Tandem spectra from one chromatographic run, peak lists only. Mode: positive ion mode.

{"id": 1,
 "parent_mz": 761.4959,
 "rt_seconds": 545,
 "moz": [226.9525, 253.1954, 265.9553, 362.9388, 459.3696, 727.5054, 728.0074, 728.5090, 729.0126, 735.1363, 757.5695, 758.5507, 759.0468, 759.5535],
 "rel": [10, 7, 11, 8, 8, 100, 85, 50, 20, 8, 20, 12, 10, 26]}

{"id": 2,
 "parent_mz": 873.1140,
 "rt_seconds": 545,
 "moz": [226.9510, 265.9608, 294.9370, 362.9264, 401.9240, 430.9060, 560.5137, 613.3948, 810.6029, 869.6391, 870.5801, 870.6346, 871.6133, 873.1119],
 "rel": [61, 33, 15, 12, 10, 35, 12, 15, 19, 21, 13, 15, 30, 100]}

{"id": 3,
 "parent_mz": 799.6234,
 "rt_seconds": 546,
 "moz": [158.9643, 226.9491, 231.0966, 362.9261, 477.2707, 535.2929, 545.3564, 660.9774, 728.0050, 728.5164, 782.5916, 796.5229, 797.6498, 799.6249],
 "rel": [24, 43, 19, 16, 12, 13, 17, 13, 17, 18, 13, 15, 12, 100]}

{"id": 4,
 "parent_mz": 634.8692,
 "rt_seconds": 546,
 "moz": [129.9896, 158.9618, 226.9503, 227.9519, 228.9520, 265.9547, 265.9780, 362.9278, 430.9131, 589.4175, 631.4445, 631.4945, 632.4414, 632.4880],
 "rel": [9, 41, 100, 15, 10, 13, 15, 19, 11, 9, 19, 24, 13, 10]}

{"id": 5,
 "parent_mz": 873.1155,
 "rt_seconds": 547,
 "moz": [226.9503, 265.9664, 333.9493, 362.9274, 401.9367, 430.9144, 559.5170, 810.5847, 869.6901, 869.6992, 870.6448, 870.7252, 871.5789, 873.1130],
 "rel": [37, 17, 14, 22, 16, 20, 15, 17, 13, 14, 30, 14, 24, 100]}

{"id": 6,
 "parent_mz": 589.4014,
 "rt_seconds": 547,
 "moz": [135.0024, 226.9531, 245.1541, 293.9622, 305.1701, 331.2269, 388.8467, 545.0314, 580.8083, 585.3557, 587.4678, 587.5237, 587.5580, 589.4066],
 "rel": [10, 20, 10, 9, 10, 9, 10, 10, 10, 9, 10, 9, 17, 100]}

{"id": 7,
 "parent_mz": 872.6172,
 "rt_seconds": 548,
 "moz": [226.9529, 265.9618, 362.9288, 401.9428, 430.9130, 469.9229, 867.5554, 869.5931, 869.6177, 869.6313, 869.6864, 870.6091, 870.6535, 872.6163],
 "rel": [27, 10, 20, 6, 19, 7, 6, 8, 11, 12, 9, 6, 16, 100]}

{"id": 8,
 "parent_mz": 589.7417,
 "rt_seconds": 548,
 "moz": [160.0059, 197.9751, 226.9492, 263.1639, 337.1063, 338.1294, 355.1589, 395.3687, 545.4418, 586.0506, 587.4244, 587.4615, 587.5477, 589.7396],
 "rel": [7, 6, 12, 6, 8, 6, 6, 6, 7, 7, 12, 12, 9, 100]}

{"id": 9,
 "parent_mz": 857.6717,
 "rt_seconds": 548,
 "moz": [139.0742, 158.9635, 173.1585, 226.9502, 265.9614, 272.9746, 353.0709, 362.9295, 422.2921, 498.8996, 719.0027, 790.5873, 855.6240, 857.6665],
 "rel": [15, 26, 16, 63, 24, 14, 14, 17, 18, 16, 30, 17, 23, 100]}

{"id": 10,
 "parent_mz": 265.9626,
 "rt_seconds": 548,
 "moz": [85.9916, 129.9902, 130.9579, 153.0600, 153.8556, 158.9637, 191.0942, 198.1206, 210.1228, 219.8872, 229.0210, 229.8523, 249.1449, 264.1662],
 "rel": [51, 51, 60, 51, 50, 60, 68, 44, 50, 43, 56, 43, 100, 49]}

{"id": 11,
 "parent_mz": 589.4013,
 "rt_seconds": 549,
 "moz": [132.9908, 162.0217, 213.8544, 226.9528, 253.8706, 305.1685, 323.2055, 366.1435, 528.3104, 570.0574, 586.4625, 587.4388, 587.5449, 589.4053],
 "rel": [7, 6, 7, 9, 6, 8, 6, 6, 7, 9, 7, 16, 16, 100]}

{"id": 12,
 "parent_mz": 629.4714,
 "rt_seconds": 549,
 "moz": [153.0400, 226.9519, 228.1367, 251.1562, 317.1738, 318.1735, 319.0762, 347.2217, 348.2282, 599.0803, 626.5151, 627.4266, 627.4703, 629.4790],
 "rel": [16, 26, 16, 17, 100, 23, 17, 34, 21, 20, 28, 18, 18, 16]}

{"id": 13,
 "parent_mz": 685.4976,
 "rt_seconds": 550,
 "moz": [158.9616, 175.1110, 185.8301, 189.0125, 226.9454, 265.9724, 401.2278, 402.2309, 403.2186, 403.2469, 517.3663, 671.7004, 683.4886, 685.5062],
 "rel": [6, 6, 5, 5, 9, 7, 100, 36, 6, 8, 6, 5, 15, 30]}

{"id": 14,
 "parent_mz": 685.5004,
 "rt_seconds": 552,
 "moz": [129.9881, 158.9664, 226.9497, 265.9522, 357.2527, 377.2296, 401.2292, 402.2329, 403.2351, 429.2689, 475.3876, 628.9224, 683.4879, 685.4973],
 "rel": [8, 6, 8, 5, 6, 5, 100, 20, 11, 5, 4, 4, 5, 36]}

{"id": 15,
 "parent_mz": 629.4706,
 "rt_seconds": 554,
 "moz": [119.0832, 226.9521, 317.1721, 318.1724, 319.1933, 347.2176, 375.2566, 563.4620, 625.3477, 626.4999, 627.4031, 627.4570, 627.6721, 629.4651],
 "rel": [14, 33, 62, 18, 22, 19, 16, 22, 15, 20, 15, 55, 14, 100]}

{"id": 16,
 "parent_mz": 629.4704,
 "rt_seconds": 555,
 "moz": [158.9624, 226.9517, 315.1565, 317.1694, 319.1788, 345.1984, 347.2153, 563.4688, 623.1711, 626.4020, 626.5027, 627.1031, 627.4539, 629.4676],
 "rel": [14, 52, 16, 100, 42, 15, 19, 12, 12, 16, 25, 14, 33, 87]}

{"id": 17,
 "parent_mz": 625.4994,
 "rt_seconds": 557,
 "moz": [158.9598, 226.9442, 257.0644, 282.1602, 302.9937, 311.2928, 317.1699, 329.2432, 340.3709, 343.2188, 462.8545, 574.8569, 623.5680, 625.5038],
 "rel": [21, 28, 15, 14, 15, 22, 18, 16, 15, 16, 21, 17, 17, 100]}

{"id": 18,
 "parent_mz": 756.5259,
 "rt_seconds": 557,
 "moz": [90.0657, 226.9481, 347.1458, 365.1367, 430.9194, 499.3506, 513.4011, 727.4905, 733.5272, 752.9657, 753.0490, 753.5992, 754.5981, 756.5258],
 "rel": [4, 10, 4, 5, 4, 4, 3, 4, 3, 4, 5, 7, 4, 100]}

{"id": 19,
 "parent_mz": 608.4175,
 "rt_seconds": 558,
 "moz": [116.9895, 138.1021, 158.9580, 197.9770, 198.9996, 226.9526, 256.0195, 265.9650, 327.1967, 365.1244, 589.7311, 605.5068, 606.5488, 608.4191],
 "rel": [10, 11, 12, 11, 12, 17, 11, 17, 10, 17, 21, 10, 14, 100]}

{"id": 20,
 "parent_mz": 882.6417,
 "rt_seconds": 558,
 "moz": [129.9899, 152.9756, 207.1347, 226.9520, 265.9576, 266.9680, 430.9276, 480.9445, 517.3783, 598.4463, 599.3998, 629.4359, 631.4259, 750.3924],
 "rel": [46, 72, 55, 100, 56, 59, 48, 41, 41, 41, 66, 53, 48, 43]}

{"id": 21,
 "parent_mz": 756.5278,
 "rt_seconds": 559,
 "moz": [158.9607, 226.9480, 227.9530, 265.9580, 294.9344, 362.9129, 381.2337, 692.5809, 710.4702, 711.3914, 752.5261, 753.5941, 754.5176, 756.5261],
 "rel": [3, 5, 2, 3, 2, 2, 2, 2, 2, 2, 2, 5, 3, 100]}

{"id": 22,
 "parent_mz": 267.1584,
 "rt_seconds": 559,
 "moz": [104.0586, 129.9874, 162.0846, 163.0658, 191.9713, 208.1090, 231.8455, 241.8430, 242.8521, 249.1453, 257.0420, 265.1405, 265.1777, 267.1565],
 "rel": [10, 17, 9, 11, 9, 7, 6, 9, 9, 17, 14, 21, 10, 100]}

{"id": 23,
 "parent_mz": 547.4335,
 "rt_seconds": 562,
 "moz": [151.1163, 199.0031, 217.1211, 244.0320, 261.1078, 263.1639, 263.1973, 264.1618, 265.1624, 298.3535, 399.4556, 483.3348, 545.4223, 547.4387],
 "rel": [11, 13, 11, 13, 12, 100, 12, 24, 11, 11, 11, 12, 18, 16]}

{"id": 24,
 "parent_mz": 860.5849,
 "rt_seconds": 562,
 "moz": [265.9629, 351.2272, 362.9290, 363.1479, 718.5220, 757.0268, 792.5975, 793.6021, 793.6695, 794.5926, 842.2518, 857.6684, 858.6270, 858.6660],
 "rel": [10, 10, 12, 10, 10, 12, 100, 45, 11, 24, 11, 50, 14, 19]}

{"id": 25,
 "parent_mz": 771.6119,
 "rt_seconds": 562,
 "moz": [158.9653, 226.9506, 262.2542, 263.2538, 280.2691, 362.9290, 365.1357, 430.9106, 566.9066, 572.5403, 590.5546, 591.5562, 752.6003, 769.6198],
 "rel": [42, 86, 50, 27, 41, 50, 32, 50, 27, 26, 100, 30, 30, 75]}

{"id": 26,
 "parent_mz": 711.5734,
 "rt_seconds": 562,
 "moz": [47.9341, 226.9499, 265.9641, 361.2330, 362.9273, 365.1450, 429.2685, 501.3897, 584.5444, 688.1453, 708.5746, 709.5056, 709.5975, 711.5711],
 "rel": [21, 26, 36, 21, 37, 26, 34, 21, 21, 24, 21, 21, 24, 100]}

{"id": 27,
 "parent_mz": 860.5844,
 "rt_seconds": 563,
 "moz": [45.9046, 129.9879, 158.9657, 226.9532, 255.0575, 265.9622, 265.9987, 482.3158, 792.5965, 793.6099, 794.5963, 814.5991, 857.6703, 858.6727],
 "rel": [7, 7, 20, 11, 7, 13, 6, 8, 100, 40, 22, 8, 27, 15]}

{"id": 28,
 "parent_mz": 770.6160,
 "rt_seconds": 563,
 "moz": [226.9534, 262.2548, 263.2556, 362.9270, 365.1378, 430.9155, 498.8936, 572.5337, 573.5478, 590.5615, 591.5438, 752.5908, 753.6055, 770.6223],
 "rel": [100, 69, 24, 47, 49, 62, 21, 25, 27, 61, 23, 34, 28, 56]}

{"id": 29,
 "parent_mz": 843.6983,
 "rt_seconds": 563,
 "moz": [158.9651, 162.9980, 226.9525, 265.9610, 333.9447, 433.3453, 434.3451, 435.3516, 451.3593, 822.9089, 839.6519, 840.4528, 840.6554, 841.9178],
 "rel": [12, 11, 18, 10, 10, 100, 36, 9, 15, 9, 16, 10, 23, 13]}

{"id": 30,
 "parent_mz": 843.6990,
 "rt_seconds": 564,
 "moz": [158.9635, 197.9679, 226.9547, 265.9686, 364.9342, 393.2280, 433.3451, 433.3983, 434.3477, 502.2714, 756.5361, 757.0381, 774.2388, 840.6714],
 "rel": [26, 22, 25, 22, 20, 18, 100, 18, 62, 21, 57, 28, 17, 51]}

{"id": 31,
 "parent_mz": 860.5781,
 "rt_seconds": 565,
 "moz": [129.9891, 158.9701, 226.9530, 362.9378, 574.4102, 601.3997, 719.5067, 731.1813, 792.5970, 793.5984, 857.5792, 857.6729, 857.9227, 858.6694],
 "rel": [21, 24, 30, 22, 14, 16, 22, 15, 100, 33, 16, 51, 15, 39]}

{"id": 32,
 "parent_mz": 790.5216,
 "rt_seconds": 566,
 "moz": [226.9495, 265.9624, 498.9009, 721.5591, 756.5322, 756.8037, 757.0305, 757.5347, 758.0293, 758.5435, 787.5713, 788.0541, 788.5665, 788.6033],
 "rel": [25, 7, 10, 8, 100, 8, 81, 52, 27, 14, 15, 9, 9, 8]}

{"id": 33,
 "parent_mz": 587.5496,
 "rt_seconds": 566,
 "moz": [129.9879, 175.9495, 226.9581, 265.9596, 287.1465, 301.1732, 303.2162, 314.2077, 327.2124, 333.2015, 371.2490, 584.4627, 585.3123, 587.5496],
 "rel": [19, 19, 16, 16, 15, 16, 20, 17, 16, 36, 23, 18, 16, 100]}

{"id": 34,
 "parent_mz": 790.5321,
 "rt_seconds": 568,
 "moz": [226.9533, 317.9138, 362.9280, 430.9125, 447.9053, 670.9564, 756.5304, 757.0322, 757.5297, 758.7148, 787.5735, 788.0750, 788.5876, 790.5287],
 "rel": [17, 9, 12, 9, 14, 8, 100, 61, 42, 10, 14, 10, 13, 14]}

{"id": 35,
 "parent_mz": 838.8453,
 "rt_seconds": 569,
 "moz": [129.9849, 158.9616, 197.9776, 226.9519, 294.9405, 362.9221, 430.9101, 498.8976, 566.9025, 586.3918, 667.3396, 757.0197, 834.8460, 835.6177],
 "rel": [15, 41, 17, 100, 21, 64, 48, 15, 12, 12, 13, 17, 13, 13]}

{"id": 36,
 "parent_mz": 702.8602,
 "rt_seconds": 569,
 "moz": [158.9654, 226.9529, 227.9553, 263.1004, 294.9398, 362.9254, 365.1324, 415.2355, 430.9120, 431.9167, 498.9228, 566.8915, 699.5034, 700.5073],
 "rel": [13, 100, 17, 7, 18, 27, 13, 9, 32, 12, 10, 9, 8, 10]}

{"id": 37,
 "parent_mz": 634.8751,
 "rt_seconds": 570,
 "moz": [90.9825, 95.0860, 129.9939, 158.9623, 226.9508, 227.9585, 265.9558, 283.2604, 283.2906, 362.9267, 465.2152, 589.7712, 590.4034, 631.4291],
 "rel": [6, 7, 6, 23, 100, 7, 6, 6, 6, 12, 6, 8, 8, 9]}

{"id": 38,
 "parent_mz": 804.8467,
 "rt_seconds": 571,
 "moz": [158.9626, 226.9512, 362.9310, 401.9394, 430.9106, 498.9017, 499.9006, 566.8831, 702.8622, 704.8796, 772.7500, 778.1491, 801.5795, 802.5758],
 "rel": [20, 100, 25, 18, 25, 19, 21, 22, 31, 17, 17, 16, 15, 15]}

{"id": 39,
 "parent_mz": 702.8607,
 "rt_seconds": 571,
 "moz": [158.9655, 159.9703, 226.9509, 249.1113, 294.9403, 361.2484, 362.9254, 401.2344, 401.3280, 430.9126, 439.3856, 671.4659, 699.5259, 700.5362],
 "rel": [48, 9, 100, 9, 14, 9, 25, 11, 9, 12, 9, 9, 9, 11]}

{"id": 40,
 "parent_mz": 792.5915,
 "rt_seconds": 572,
 "moz": [158.9629, 226.9501, 284.9089, 409.1057, 482.2928, 502.8804, 545.9084, 714.3124, 756.5230, 757.0281, 757.5258, 758.0250, 791.0436, 792.5925],
 "rel": [17, 12, 7, 7, 11, 7, 7, 7, 25, 10, 11, 10, 9, 100]}

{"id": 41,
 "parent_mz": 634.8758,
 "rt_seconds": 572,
 "moz": [90.9743, 129.9828, 158.9622, 226.9518, 296.9937, 311.9018, 362.9232, 366.9191, 377.2370, 380.1781, 479.8765, 590.4270, 623.6915, 632.4276],
 "rel": [11, 10, 78, 100, 11, 11, 20, 10, 11, 11, 12, 11, 11, 11]}

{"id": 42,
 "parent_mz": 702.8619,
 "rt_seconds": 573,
 "moz": [90.9713, 158.9628, 226.9514, 265.9668, 295.9555, 362.9201, 363.9281, 365.1390, 366.9009, 417.2494, 430.9095, 515.2352, 698.9918, 700.8174],
 "rel": [8, 43, 100, 6, 6, 11, 7, 6, 8, 6, 12, 8, 6, 6]}

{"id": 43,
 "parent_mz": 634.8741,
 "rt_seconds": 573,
 "moz": [66.0807, 158.9645, 226.9506, 283.2760, 294.9353, 327.2103, 362.9307, 371.1585, 430.7656, 430.9084, 431.9096, 589.3970, 597.5646, 601.9133],
 "rel": [11, 78, 100, 10, 14, 11, 23, 11, 9, 13, 11, 9, 10, 9]}

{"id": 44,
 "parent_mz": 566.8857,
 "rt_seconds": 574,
 "moz": [65.9870, 90.9744, 92.8975, 158.9642, 162.9359, 184.8876, 221.9695, 226.9500, 228.9623, 299.3108, 310.3102, 325.1955, 362.9366, 365.1455],
 "rel": [10, 13, 8, 50, 12, 8, 8, 100, 8, 8, 13, 8, 11, 8]}

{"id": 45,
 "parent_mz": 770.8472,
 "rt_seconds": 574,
 "moz": [90.9759, 142.9458, 158.9641, 193.9790, 201.8170, 226.9501, 262.2472, 319.1990, 362.9276, 372.9576, 430.9159, 431.8973, 498.9081, 731.4301],
 "rel": [5, 4, 42, 4, 4, 100, 5, 4, 21, 4, 10, 6, 5, 5]}

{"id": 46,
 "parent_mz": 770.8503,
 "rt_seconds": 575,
 "moz": [90.9821, 158.9640, 160.9742, 198.8565, 226.9515, 227.9560, 294.9379, 299.2082, 335.2344, 362.9219, 430.9166, 459.9197, 498.8969, 668.8433],
 "rel": [5, 72, 5, 4, 100, 6, 5, 4, 4, 37, 14, 4, 6, 3]}

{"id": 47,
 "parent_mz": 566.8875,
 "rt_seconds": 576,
 "moz": [71.9644, 90.9909, 146.1425, 148.0066, 156.1574, 158.9631, 159.9704, 226.9510, 227.9572, 228.9561, 282.2834, 362.9278, 530.1434, 563.3574],
 "rel": [6, 8, 6, 6, 8, 91, 6, 100, 24, 6, 6, 12, 8, 7]}

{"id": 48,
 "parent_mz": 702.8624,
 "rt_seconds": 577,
 "moz": [90.9764, 158.9638, 159.9670, 226.9510, 227.9528, 265.9522, 294.9393, 362.9261, 365.1348, 403.2667, 430.9125, 668.8333],
 "rel": [4, 50, 3, 100, 5, 3, 5, 17, 4, 2, 5, 2]}

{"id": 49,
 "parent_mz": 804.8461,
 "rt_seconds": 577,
 "moz": [158.9646, 226.9514, 227.9590, 265.9638, 294.9374, 362.9250, 363.9344, 430.9134, 452.1234, 498.9017, 566.8888, 634.8652, 702.8579, 770.8597],
 "rel": [22, 100, 8, 9, 10, 64, 8, 55, 6, 22, 16, 28, 24, 16]}

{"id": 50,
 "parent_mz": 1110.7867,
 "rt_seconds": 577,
 "moz": [158.9674, 226.9516, 362.9267, 430.9121, 498.8943, 566.8870, 634.8706, 702.8610, 770.8492, 838.8333, 872.8325, 906.8137, 974.8100, 1042.7780],
 "rel": [22, 85, 52, 100, 31, 40, 27, 53, 26, 34, 10, 21, 24, 11]}

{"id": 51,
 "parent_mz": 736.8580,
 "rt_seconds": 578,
 "moz": [158.9632, 226.9512, 227.9550, 265.9611, 294.9402, 362.9240, 364.9246, 430.9118, 431.9226, 498.9023, 566.8839, 567.8802, 634.8735, 702.8604],
 "rel": [37, 100, 5, 8, 11, 43, 6, 36, 5, 12, 17, 7, 7, 10]}

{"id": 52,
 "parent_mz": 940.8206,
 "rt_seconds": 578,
 "moz": [158.9637, 226.9514, 265.9573, 294.9401, 362.9246, 430.9121, 431.9188, 498.9034, 566.8827, 634.8690, 635.8802, 702.8602, 770.8668, 906.8210],
 "rel": [37, 100, 8, 11, 47, 46, 8, 22, 17, 21, 9, 22, 8, 12]}

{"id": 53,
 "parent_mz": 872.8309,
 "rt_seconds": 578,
 "moz": [158.9634, 226.9502, 283.0198, 362.9243, 430.9118, 498.9013, 499.8996, 566.8848, 567.8881, 634.8644, 702.8656, 770.8514, 838.8370, 869.6384],
 "rel": [21, 100, 19, 48, 76, 32, 10, 36, 11, 15, 24, 10, 14, 11]}

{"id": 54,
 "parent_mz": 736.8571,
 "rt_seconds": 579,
 "moz": [96.0638, 158.9639, 184.0724, 192.0043, 226.9513, 227.9600, 294.9393, 362.9257, 430.9170, 498.9054, 566.8840, 634.8869, 702.8592, 734.5684],
 "rel": [10, 35, 9, 10, 100, 11, 14, 30, 56, 22, 20, 16, 16, 12]}

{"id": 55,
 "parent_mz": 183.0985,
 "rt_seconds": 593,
 "moz": [97.9682, 100.9309, 100.9582, 112.9543, 113.9641, 114.9669, 118.9421, 128.9391, 131.1214, 139.9593, 141.9586, 141.9921, 142.9487, 167.9187],
 "rel": [100, 16, 10, 11, 21, 10, 11, 10, 10, 9, 24, 10, 9, 11]}

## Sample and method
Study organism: Homo sapiens
Instrument: maXis
Study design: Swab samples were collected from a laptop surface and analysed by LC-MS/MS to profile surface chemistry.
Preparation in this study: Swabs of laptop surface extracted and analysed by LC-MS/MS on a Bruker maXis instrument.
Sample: setting: laptop surface; material: laptop surface swab
Dataset: laptop v3
Tags: Laptop
